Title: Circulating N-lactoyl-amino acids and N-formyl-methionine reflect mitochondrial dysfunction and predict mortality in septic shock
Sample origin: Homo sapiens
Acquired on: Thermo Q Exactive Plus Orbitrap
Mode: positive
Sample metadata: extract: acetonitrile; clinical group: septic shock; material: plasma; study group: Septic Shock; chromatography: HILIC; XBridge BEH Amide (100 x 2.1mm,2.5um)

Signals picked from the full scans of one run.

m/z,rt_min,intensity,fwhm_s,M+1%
542.102,8.08,4.9e4,13,-
349.230,8.10,8.3e5,9,13
70.065,8.10,6.3e5,13,8
213.075,8.10,3.0e5,11,11
73.063,8.10,9.7e4,12,-
146.093,8.10,8.1e4,12,-
253.096,8.10,8.1e4,11,-
246.181,8.12,1.1e6,7,12
158.093,8.12,8.9e5,13,-
102.091,8.12,7.6e5,5,8
145.108,8.12,2.8e5,10,-
112.087,8.12,2.8e5,15,-
161.120,8.12,2.4e5,12,-
252.134,8.12,1.7e5,8,-
365.188,8.12,1.2e5,8,-
114.103,8.12,1.1e5,16,-
119.090,8.12,1.0e5,461,-
72.081,8.12,9.8e4,46,-
129.113,8.12,9.3e4,12,-
98.060,8.12,9.1e4,36,-
87.079,8.12,7.6e4,15,-
489.192,8.12,7.2e4,10,-
485.144,8.12,6.4e4,22,-
195.087,8.12,6.3e4,18,-
174.088,8.12,6.1e4,16,-
218.150,8.12,5.7e4,17,-
564.085,8.12,4.2e4,9,-
183.110,8.14,9.2e5,4,-
129.102,8.14,5.8e5,6,-
114.091,8.14,5.3e5,392,-
128.071,8.14,4.1e5,20,-
118.123,8.14,3.1e5,88,11
85.065,8.14,1.1e5,17,-
439.203,8.14,7.3e4,11,-
159.611,8.14,7.0e4,7,-
724.722,8.14,6.2e4,12,-
477.150,8.14,5.7e4,20,-
387.170,8.14,4.7e4,8,-
172.152,8.14,4.6e4,26,-
127.098,8.16,1.3e6,7,-
131.090,8.16,1.2e6,16,3
162.126,8.16,5.6e5,10,5
116.107,8.16,4.5e5,13,-
113.107,8.16,4.2e5,11,-
100.076,8.16,2.7e5,5,-
147.119,8.16,2.4e5,10,-
143.118,8.16,2.1e5,12,-
147.106,8.16,1.7e5,8,-
74.024,8.16,1.7e5,13,-
337.182,8.16,1.2e5,11,-
281.087,8.16,1.1e5,10,-
85.076,8.16,1.1e5,24,-
375.138,8.16,1.1e5,12,-
373.180,8.16,9.9e4,10,-
101.107,8.16,9.2e4,20,-
184.074,8.16,7.0e4,16,-
115.123,8.16,6.4e4,8,-
125.107,8.16,6.3e4,11,-
221.066,8.16,5.9e4,10,-
528.112,8.16,5.9e4,11,-
357.222,8.16,5.6e4,7,-
527.251,8.16,5.6e4,11,-
321.224,8.16,5.4e4,10,-
471.156,8.16,5.3e4,11,-
335.240,8.16,4.6e4,7,-
142.061,8.16,4.6e4,480,-
133.102,8.16,4.5e4,38,-
144.102,8.18,6.1e5,13,8
175.136,8.18,1.1e5,16,-
321.250,8.18,9.8e4,8,-
159.096,8.18,6.0e4,18,-
329.216,8.18,4.2e4,6,-
98.096,8.20,1.1e6,12,8
161.122,8.20,5.2e5,10,-
351.198,8.20,1.5e5,11,-
303.069,8.20,1.4e5,13,-
161.059,8.20,1.2e5,8,-
112.076,8.20,1.1e5,17,-
142.087,8.20,1.1e5,15,-
116.090,8.20,9.4e4,46,-
117.102,8.20,8.6e4,27,-
161.104,8.20,8.3e4,12,-
479.123,8.20,6.5e4,15,-
175.150,8.20,4.3e4,13,-
135.102,8.20,4.3e4,36,-
162.250,8.20,4.2e4,10,-
129.102,8.22,6.3e5,15,7
99.092,8.22,4.9e5,16,-
205.092,8.22,2.7e5,13,-
100.076,8.22,2.6e5,22,-
359.164,8.22,2.4e5,15,-
144.982,8.22,2.2e5,240,-
293.218,8.22,1.5e5,13,-
199.084,8.22,1.1e5,10,-
137.071,8.22,8.9e4,124,-
132.091,8.22,7.9e4,13,-
307.234,8.22,7.0e4,7,-
184.114,8.22,6.8e4,10,-
638.220,8.22,6.4e4,11,-
154.061,8.22,5.8e4,47,-
